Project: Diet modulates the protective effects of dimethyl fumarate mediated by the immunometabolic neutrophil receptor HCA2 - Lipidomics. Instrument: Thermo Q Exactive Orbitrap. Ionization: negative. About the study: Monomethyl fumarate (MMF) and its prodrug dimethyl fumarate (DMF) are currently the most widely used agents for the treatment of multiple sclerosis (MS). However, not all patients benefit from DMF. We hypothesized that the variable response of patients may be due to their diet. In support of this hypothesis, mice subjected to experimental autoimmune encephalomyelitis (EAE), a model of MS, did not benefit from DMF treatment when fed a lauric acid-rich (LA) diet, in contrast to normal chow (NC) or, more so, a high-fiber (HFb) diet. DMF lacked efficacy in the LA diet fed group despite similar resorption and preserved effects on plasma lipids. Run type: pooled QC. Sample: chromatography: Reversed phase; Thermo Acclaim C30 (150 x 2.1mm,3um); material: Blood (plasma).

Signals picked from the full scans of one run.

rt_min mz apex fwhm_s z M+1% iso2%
8.56 846.5873 1.4e5 11 - - -
8.62 1080.5401 2.5e5 16 - - -
8.62 818.5171 2.1e5 14 1 37 -
8.62 866.5481 9.1e4 23 - - -
8.65 772.6100 3.7e5 14 - - -
8.65 796.6543 3.5e5 14 1 48 -
8.65 721.6114 3.4e5 14 - - -
8.65 932.4900 2.2e5 10 1 44 -
8.65 799.6293 2.1e5 10 - - -
8.65 723.5667 2.0e5 17 - - -
8.65 840.6003 1.9e5 10 - - -
8.65 864.6407 1.7e5 10 - - -
8.65 1535.1603 1.4e5 10 - - -
8.65 1424.8249 1.3e5 21 - - -
8.65 890.5924 8.5e4 10 - - -
8.69 836.5813 3.8e5 17 1 60 -
8.69 775.5250 3.3e5 10 - - -
8.69 1122.5756 2.6e5 10 - - -
8.69 843.5107 1.9e5 10 - - -
8.69 666.5101 8.5e4 14 - - -
8.74 980.5082 3.6e5 9 - - -
8.74 1048.4957 2.3e5 9 - - -
8.74 1116.4851 1.5e5 9 - - -
8.74 959.5088 1.5e5 10 - - -
8.74 557.4575 1.4e5 15 - - -
8.79 627.4998 3.7e5 13 - - -
8.79 713.5603 3.0e5 13 - - -
8.79 811.5476 2.6e5 16 1 61 -
8.79 783.5883 2.2e5 16 - - -
8.79 1604.0910 1.7e5 19 - - -
8.85 908.5633 3.6e5 14 1 41 -
8.85 902.5925 3.5e5 20 1 72 -
8.85 1754.0538 3.0e5 14 - - -
8.85 1881.0712 2.8e5 14 - - -
8.91 876.5221 3.8e5 14 - - -
8.91 767.4860 3.6e5 14 - - -
8.91 2440.6258 3.4e5 14 - - -
8.91 1527.1290 3.2e5 11 - - -
8.91 2433.6579 2.7e5 14 - - -
8.91 2595.6316 2.5e5 14 - - -
8.91 2593.6220 2.3e5 14 - - -
8.91 870.5870 1.7e5 14 - - -
8.91 2447.6318 1.3e5 18 - - -
8.91 2661.6037 9.2e4 14 - - -
8.96 972.4912 3.0e5 14 - - -
8.96 1617.1051 2.6e5 22 - - -
8.96 847.5335 1.8e5 20 - - -
8.96 869.5625 1.7e5 22 - - -
8.96 911.5342 1.6e5 14 - - -
9.03 2366.6791 3.6e5 21 1 213 -
9.03 2394.6946 2.5e5 31 - - -
9.03 2503.6492 2.4e5 28 1 136 -
9.03 2462.6789 2.1e5 31 - - -
9.03 2477.6410 2.0e5 28 1 195 -
9.09 2409.6527 3.4e5 28 1 164 -
9.09 1618.0805 2.6e5 20 1 101 60
9.09 803.1638 2.6e5 17 - - -
9.09 2521.6413 2.4e5 20 1 114 -
9.09 2307.6646 2.3e5 25 1 120 -
9.09 834.5283 1.4e5 27 - - -
9.15 846.5841 2.9e5 20 1 63 -
9.15 810.5322 2.5e5 47 - - -
9.15 2310.6555 2.3e5 10 - - -
9.15 1643.1247 2.2e5 10 - - -
9.15 1101.5569 2.1e5 17 - - -
9.15 804.4882 1.9e5 17 - - -
9.15 2332.6755 1.8e5 18 1 71 -
9.15 2375.6454 1.7e5 25 1 104 64
9.15 1265.9809 1.6e5 45 - - -
9.21 948.4929 3.1e5 24 - - -
9.21 1707.0515 2.3e5 17 - - -
9.21 932.5196 1.8e5 20 - - -
9.21 950.4937 1.5e5 17 - - -
9.21 2590.6202 1.3e5 20 - - -
9.21 1690.0767 1.2e5 14 - - -
9.21 1365.9741 1.2e5 61 - - -
9.26 834.5657 3.1e5 17 - - -
9.26 2395.7087 2.5e5 37 - - -
9.26 916.5400 1.7e5 23 - - -
9.26 2403.6531 1.5e5 16 - - -
9.26 2445.6346 1.4e5 16 - - -
9.26 2428.6586 1.2e5 16 1 81 -
9.32 2505.6684 3.2e5 13 1 109 -
9.32 1577.1097 2.9e5 24 1 71 -
9.32 843.5953 2.8e5 16 - - -
9.32 554.5151 2.8e5 23 - - -
9.32 600.5210 2.8e5 13 - - -
9.32 1645.1045 2.7e5 39 1 67 36
9.32 2549.6504 2.5e5 13 1 50 -
9.32 1593.0949 2.3e5 13 1 86 -
9.32 887.5380 2.0e5 13 1 52 -
9.32 2573.6508 2.0e5 27 - - -
9.32 1576.1086 1.8e5 13 - - -
9.32 1712.0887 1.8e5 35 1 102 -
9.32 2463.7024 1.8e5 29 - - -
9.32 1686.0675 1.2e5 13 - - -
9.32 1715.0890 1.0e5 20 - - -
9.36 848.5453 3.6e5 16 1 44 -
9.36 1858.0841 2.8e5 13 1 102 -
9.36 1817.1226 2.8e5 9 - - -
9.36 860.5203 2.5e5 13 - - -
9.36 845.5672 2.3e5 16 - - -
9.36 910.5813 1.9e5 40 - - -
9.36 1832.0700 1.8e5 27 1 130 84
9.36 928.5073 1.7e5 13 - - -
9.36 1603.1261 1.3e5 13 - - -
9.36 2591.6290 1.3e5 38 - - -
9.36 952.5514 1.0e5 24 - - -
9.36 1665.9530 8.6e4 16 - - -
9.43 832.5117 2.7e5 12 - - -
9.43 761.5830 2.5e5 12 - - -
9.43 1142.4970 2.3e5 13 - - -
9.47 1785.1457 2.6e5 28 1 108 -
9.47 1477.8601 2.0e5 22 - - -
9.52 1822.1576 3.3e5 8 1 106 -
9.52 2373.7996 3.2e5 12 - - -
9.52 814.5952 2.7e5 16 - - -
9.52 1809.1403 1.7e5 19 1 135 -
9.52 2512.7218 1.6e5 12 1 169 -
9.52 1096.6017 1.4e5 12 - - -
9.58 1617.1886 3.4e5 12 - - -
9.58 2402.7658 3.4e5 12 - - -
9.58 738.5320 3.3e5 12 - - -
9.58 2333.7774 3.0e5 12 1 149 96
9.58 1660.1531 2.9e5 13 1 115 92
9.58 1580.1710 2.5e5 16 - - -
9.58 2457.7354 2.2e5 12 - - -
9.58 852.4914 2.0e5 13 - - -
9.58 1540.1785 1.9e5 12 - - -
9.58 2469.7427 1.9e5 12 1 109 -
9.58 1565.9612 1.2e5 34 - - -
9.58 1465.9675 1.2e5 52 - - -
9.61 2445.7270 3.5e5 12 1 146 -
9.61 1643.1055 3.4e5 13 1 91 -
9.61 1829.1000 2.5e5 13 1 71 77
9.61 2594.6984 2.3e5 13 1 115 84
9.61 2501.7088 2.2e5 19 1 85 73
9.61 2555.6693 2.0e5 13 - - -
9.61 2602.6489 1.8e5 19 - - -
9.61 842.5471 1.7e5 16 1 79 -
9.61 2544.6800 1.2e5 19 - - -
9.61 2540.7286 1.1e5 19 - - -
9.68 2616.6671 3.5e5 19 1 57 -
9.68 1862.0739 3.3e5 11 1 103 -
9.68 2614.6639 3.3e5 19 - - -
9.68 1719.1524 3.3e5 22 1 90 -
9.68 1704.1450 3.0e5 16 1 110 -
9.68 2557.6833 2.9e5 16 1 98 -
9.68 730.5395 2.7e5 16 - - -
9.68 2477.6968 2.5e5 16 - - -
9.68 2581.6776 2.3e5 13 1 127 76
9.68 2604.6552 2.2e5 13 - - -
9.68 911.5732 1.9e5 22 - - -
9.68 2627.6883 1.6e5 22 - - -
9.68 1015.5078 1.6e5 13 - - -
9.68 1931.0653 1.5e5 14 - - -
9.68 1631.2007 1.5e5 19 1 138 -
9.68 2560.6960 1.2e5 19 - - -
9.74 1842.1179 3.6e5 22 1 87 54
9.74 1157.5015 3.2e5 13 1 53 -
9.74 1805.1007 3.1e5 16 1 109 56
9.74 750.5464 3.0e5 13 1 48 -
9.74 985.4746 2.4e5 16 - - -
9.74 1787.1441 2.1e5 22 1 83 -
9.74 819.5804 1.9e5 13 - - -
9.74 1874.0866 1.8e5 16 1 57 -
9.74 1730.1574 1.6e5 22 - - -
9.74 1910.1070 1.5e5 19 1 87 -
9.74 1898.0948 1.1e5 19 1 94 -
9.74 1711.1006 1.1e5 19 - - -
9.74 1799.1417 9.9e4 15 - - -
9.74 1732.1669 9.7e4 19 - - -
9.79 772.5308 3.2e5 11 - - -
9.79 1014.5708 2.4e5 14 - - -
9.79 1056.5406 2.0e5 30 - - -
9.79 1749.1285 1.4e5 11 1 100 -
9.79 736.5505 1.3e5 14 - - -
9.79 939.5384 1.0e5 31 - - -
9.79 1942.0772 9.6e4 11 - - -
9.79 899.5720 8.8e4 11 - - -
9.79 1854.1406 8.6e4 14 - - -
9.79 1978.0922 7.3e4 11 - - -
9.84 782.5352 3.1e5 14 1 51 -
9.84 1137.5463 1.8e5 23 1 71 -
9.84 1615.1618 1.5e5 11 - - -
9.84 1818.1200 1.2e5 11 1 67 -
9.84 1816.1183 1.0e5 14 - - -
9.84 1205.5347 1.0e5 22 - - -
9.84 1713.1146 1.0e5 11 - - -
9.84 1781.0973 9.2e4 11 - - -
9.84 946.5372 8.9e4 14 - - -
9.84 1886.1084 7.9e4 11 - - -
9.84 1917.0757 7.8e4 11 - - -
9.84 1151.5564 7.5e4 20 - - -
9.84 1725.1171 7.1e4 14 - - -
9.89 919.6186 2.8e5 14 1 66 -
9.89 780.5569 2.8e5 14 1 56 -
9.89 791.6093 2.3e5 14 - - -
9.89 1133.5026 2.2e5 11 - - -
9.89 976.5545 2.2e5 14 1 55 -
9.89 987.6065 1.6e5 14 1 58 -
9.89 1044.5430 1.5e5 14 1 48 -
9.89 315.0419 1.0e5 48 - - -
9.89 919.5127 9.9e4 11 - - -
9.89 1055.5942 8.9e4 11 1 61 -
9.89 1269.4752 7.7e4 11 - - -
9.89 987.5004 6.9e4 11 - - -
9.93 810.5318 3.5e5 14 1 47 -
9.93 1201.4915 1.4e5 11 1 51 -
9.93 1112.5315 7.9e4 14 - - -
9.93 1180.5224 6.2e4 14 - - -
9.93 1273.5214 5.9e4 16 - - -
9.98 845.5307 2.9e5 11 1 42 -
9.98 913.5181 2.6e5 14 - - -
9.98 708.5489 2.1e5 14 - - -
9.98 981.5047 1.9e5 11 - - -
9.98 832.5145 1.5e5 14 1 56 -
9.98 900.5024 9.2e4 14 1 49 -
9.98 968.4908 6.4e4 11 - - -
10.03 916.5360 1.7e5 14 1 52 26
10.03 984.5227 9.3e4 11 - - -
10.03 816.5190 8.2e4 20 - - -
10.03 1142.5032 6.5e4 35 1 62 -
10.03 1120.4992 4.4e4 13 - - -
10.07 873.5533 2.3e5 13 - - -
10.07 1074.5123 9.1e4 28 - - -
10.07 520.9117 6.7e4 19 - - -
10.07 588.8995 6.1e4 19 - - -
10.07 1008.5284 3.9e4 11 - - -
10.16 1016.5447 2.7e5 11 1 62 20
10.16 1156.5169 2.0e5 11 - - -
10.16 790.5422 1.9e5 11 - - -
10.16 1084.5320 1.8e5 11 1 56 -
10.16 1152.5181 1.3e5 11 - - -
10.16 1224.5021 1.3e5 11 - - -
10.16 726.5472 9.3e4 14 - - -
10.16 1292.4932 7.7e4 11 - - -
10.16 758.5353 7.3e4 11 - - -
10.16 942.5187 6.8e4 11 - - -
10.20 668.3528 3.5e5 16 1 39 33
10.20 790.5026 3.1e5 12 - - -
10.20 1042.5616 3.0e5 12 1 56 -
10.20 1088.5285 2.8e5 15 1 57 -
10.20 1110.5491 1.6e5 8 1 72 -
10.20 762.5680 1.6e5 35 1 51 -
10.20 1006.5242 1.6e5 31 - - -
10.20 1194.5343 1.4e5 16 - - -
10.20 1046.5558 1.4e5 16 1 57 -
10.20 1736.1336 1.2e5 8 1 102 -
10.20 1178.5367 1.2e5 12 - - -
10.20 1600.1570 9.8e4 16 1 108 -
10.20 325.1848 9.2e4 38 - - -
10.20 1596.1582 9.0e4 12 1 99 -
10.20 1691.1738 8.7e4 19 - - -
10.20 1372.4808 8.6e4 15 - - -
10.20 1801.1355 7.5e4 8 - - -
10.20 1804.1214 7.2e4 15 1 121 -
10.20 1010.5075 7.2e4 11 - - -
10.20 311.1691 5.8e4 26 - - -
10.26 1058.5575 3.3e5 22 1 56 30
10.26 609.3025 3.3e5 13 - - -
10.26 866.5021 3.1e5 16 1 49 -
10.26 678.3454 2.8e5 16 - - -
10.26 1236.5023 2.5e5 16 1 55 -
10.26 845.5667 2.2e5 13 1 54 -
10.26 1126.5448 1.9e5 39 1 53 -
10.26 910.5806 1.8e5 19 - - -
10.26 856.4738 1.6e5 16 1 61 -
10.26 978.5681 1.5e5 16 - - -
10.26 924.5912 1.5e5 22 - - -
10.26 1304.4889 1.5e5 12 1 60 -
10.26 820.5490 1.4e5 9 - - -
10.26 954.5194 1.4e5 13 - - -
10.26 1022.5058 1.3e5 16 - - -
10.26 1622.1741 1.3e5 16 1 93 -
10.26 842.5204 1.2e5 13 - - -
10.26 1953.0937 1.2e5 17 1 62 -
10.26 832.5525 1.1e5 9 1 64 -
10.26 1182.5333 1.0e5 12 - - -
10.26 1090.4941 9.0e4 16 - - -
10.26 1759.1581 8.7e4 12 - - -
10.26 1178.4723 8.3e4 15 - - -
10.26 1718.1656 7.8e4 16 - - -
10.26 782.5725 7.6e4 29 - - -
10.26 2020.0839 7.4e4 17 - - -
10.26 1117.5174 7.3e4 12 - - -
10.26 1050.5313 7.0e4 12 - - -
10.26 1162.4999 6.7e4 30 - - -
10.26 1210.4880 6.3e4 29 - - -
10.26 980.5365 5.9e4 17 - - -
10.32 1650.1760 9.1e4 16 - - -
10.32 1115.5392 8.0e4 19 - - -
10.32 1230.4844 5.2e4 33 - - -
10.38 1662.1709 3.5e5 14 1 114 -
10.38 955.5570 3.3e5 14 - - -
10.38 892.6077 3.3e5 17 1 54 -
10.38 878.5047 2.2e5 14 - - -
10.38 773.5358 2.2e5 14 - - -
10.38 1092.5071 1.7e5 17 1 51 -
10.38 895.5835 1.7e5 17 - - -
10.38 1160.4953 1.7e5 14 - - -
10.38 1024.5184 1.5e5 17 1 68 56
10.38 1690.1826 1.5e5 19 - - -
10.38 1721.1547 1.3e5 16 - - -
10.38 1005.5427 1.2e5 14 - - -
10.38 1857.1276 1.2e5 14 - - -
10.38 1884.1065 1.1e5 19 1 108 78
10.38 1814.1534 1.0e5 19 - - -
10.38 1747.1628 9.7e4 19 - - -
10.38 1860.1135 6.6e4 22 - - -
10.44 1612.1530 3.3e5 21 1 92 -
10.44 936.5533 2.9e5 14 - - -
10.44 1680.1410 2.7e5 23 - - -
10.44 1748.1310 2.5e5 19 1 95 -
10.44 979.5620 2.3e5 21 - - -
10.44 1816.1185 1.8e5 19 1 89 -
10.48 728.5604 1.9e5 17 - - -
10.48 1842.1332 1.8e5 24 - - -
10.48 543.4425 1.4e5 21 - - -
10.48 1911.1229 1.3e5 21 - - -
10.48 1751.1414 1.2e5 21 - - -
10.48 1212.5041 1.2e5 22 - - -
10.48 1630.1275 1.0e5 22 - - -
10.54 1774.1437 3.3e5 17 1 103 -
10.54 1674.1134 3.1e5 13 1 86 -
10.54 1588.1512 2.5e5 16 1 103 -
10.54 815.6009 2.5e5 17 - - -
10.54 836.5833 1.7e5 13 - - -
10.54 1743.1093 1.4e5 19 - - -
10.54 1906.1004 1.4e5 22 - - -
10.54 1972.0719 1.2e5 16 - - -
10.54 999.5178 1.2e5 26 - - -
10.54 1696.1322 8.2e4 20 1 93 -
10.60 866.5908 3.5e5 20 - - -
10.60 1018.4931 2.3e5 16 - - -
10.60 724.5297 2.3e5 16 - - -
10.60 1653.1096 2.2e5 13 - - -
10.60 1086.4828 1.7e5 13 - - -
10.60 1758.0823 1.3e5 12 - - -
10.60 1780.0740 1.0e5 12 - - -
10.60 1604.1688 8.9e4 13 - - -
10.60 1365.9761 8.7e4 54 - - -
10.66 745.5037 3.5e5 16 1 41 -
10.66 950.5071 3.5e5 16 1 42 35
10.66 1622.1112 2.9e5 12 1 109 81
10.66 1649.1303 2.7e5 12 1 69 53
10.66 2595.6637 2.3e5 16 1 159 -
10.66 2382.6789 1.9e5 12 - - -
10.66 1103.5739 1.7e5 12 1 94 -
10.66 1578.1646 1.6e5 16 1 83 -
10.66 1762.0969 1.4e5 16 1 77 -
10.66 2663.6422 1.3e5 12 1 151 -
10.66 1646.1578 1.3e5 22 1 140 -
10.66 1714.1466 1.3e5 12 1 151 -
10.66 2451.6695 1.3e5 12 - - -
10.66 2518.6637 1.0e5 12 1 101 -
10.66 1782.1216 9.4e4 12 1 132 -
10.70 2487.7113 3.2e5 13 1 57 -
10.70 2485.7047 2.9e5 16 - - -
10.70 822.5675 2.5e5 16 - - -
10.70 1581.1426 2.4e5 12 1 97 -
10.70 930.5233 2.4e5 16 1 52 -
10.70 1690.0967 2.1e5 12 1 95 69
10.70 1904.0867 2.0e5 16 - - -
10.70 863.5388 1.9e5 16 - - -
10.70 2621.6801 1.9e5 19 1 122 75
10.70 934.5355 1.8e5 12 - - -
10.70 848.6035 1.8e5 12 - - -
10.70 1718.1156 1.7e5 12 - - -
10.70 812.5422 1.6e5 20 - - -
10.70 954.5683 1.6e5 16 - - -
10.70 1022.5562 1.5e5 16 1 63 -
10.70 804.7002 1.5e5 12 - - -
10.70 2476.6875 1.3e5 12 - - -
10.70 2544.6752 1.3e5 12 - - -
10.70 1171.5602 1.1e5 16 - - -
10.75 772.5780 3.0e5 16 - - -
10.75 2555.7009 2.4e5 16 - - -
10.75 1863.1271 2.3e5 23 1 58 -
10.75 830.5109 1.9e5 13 - - -
10.75 640.2707 9.8e4 57 - - -
10.75 1678.1268 8.3e4 20 - - -
10.82 2373.7394 3.5e5 16 1 114 102
10.82 808.5498 3.4e5 20 1 52 -
10.82 868.5331 3.0e5 13 - - -
10.82 2443.7323 2.9e5 16 1 73 -
10.82 2441.7228 2.8e5 10 - - -
10.82 2509.7144 2.6e5 10 1 103 -
10.82 2399.7420 2.6e5 16 1 131 -
10.82 2535.7199 2.3e5 17 1 92 -
10.82 1886.1188 2.0e5 17 - - -
10.82 2672.6981 1.2e5 17 - - -
10.82 2645.6896 1.1e5 36 - - -
10.87 2449.7690 3.8e5 10 1 171 -
10.87 801.6084 3.5e5 17 - - -
10.87 2586.7377 3.4e5 19 1 78 -
10.87 2452.7734 3.0e5 21 - - -
10.87 2517.7528 2.8e5 13 1 206 -
10.87 839.6029 2.4e5 17 1 51 -
10.87 2467.7346 2.4e5 26 - - -
